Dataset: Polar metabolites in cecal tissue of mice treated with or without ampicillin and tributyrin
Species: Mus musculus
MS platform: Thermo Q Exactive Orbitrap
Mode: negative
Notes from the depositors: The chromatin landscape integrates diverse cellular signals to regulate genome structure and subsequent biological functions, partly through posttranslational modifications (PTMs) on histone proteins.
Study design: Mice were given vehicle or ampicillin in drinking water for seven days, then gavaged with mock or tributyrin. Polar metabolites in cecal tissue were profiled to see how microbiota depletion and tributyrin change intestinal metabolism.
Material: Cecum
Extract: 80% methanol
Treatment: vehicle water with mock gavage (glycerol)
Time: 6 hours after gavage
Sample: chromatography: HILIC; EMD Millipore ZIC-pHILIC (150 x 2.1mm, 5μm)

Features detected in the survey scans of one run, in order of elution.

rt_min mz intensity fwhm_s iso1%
6.13 142.026 1.3e5 11 -
6.13 198.041 7.4e4 19 -
6.13 158.082 6.9e4 35 -
6.14 615.316 3.7e4 20 -
6.14 524.265 3.4e4 13 28
6.16 61.008 1.2e5 11 -
6.16 98.036 7.8e4 38 -
6.16 74.025 7.6e4 309 -
6.16 126.002 7.4e4 20 -
6.16 338.197 4.2e4 148 -
6.17 581.334 5.2e4 19 39
6.17 540.295 3.6e4 22 31
6.17 592.025 3.5e4 26 23
6.19 128.018 7.3e4 19 -
6.19 215.050 6.1e4 43 -
6.19 125.024 5.1e4 50 -
6.19 158.047 3.4e4 9 -
6.20 644.324 5.8e4 22 32
6.20 590.028 3.4e4 28 -
6.22 229.039 5.2e4 19 -
6.25 227.067 2.2e5 19 16
6.25 273.073 1.3e5 19 -
6.25 275.131 5.0e4 17 -
6.26 635.356 5.7e4 13 34
6.29 111.009 2.6e5 35 -
6.29 129.056 1.2e5 89 -
6.32 60.977 1.3e5 19 -
6.32 153.982 4.9e4 22 -
6.32 544.307 5.3e4 19 34
6.35 65.998 3.7e5 22 -
6.35 66.010 2.7e5 9 -
6.35 69.009 1.6e5 15 -
6.35 114.936 1.6e5 6 -
6.35 150.067 1.3e5 26 -
6.35 93.010 1.2e5 9 -
6.35 192.067 1.1e5 21 -
6.35 245.067 7.1e4 17 -
6.35 119.976 5.7e4 21 -
6.35 84.020 5.2e4 21 -
6.35 79.030 4.5e4 9 -
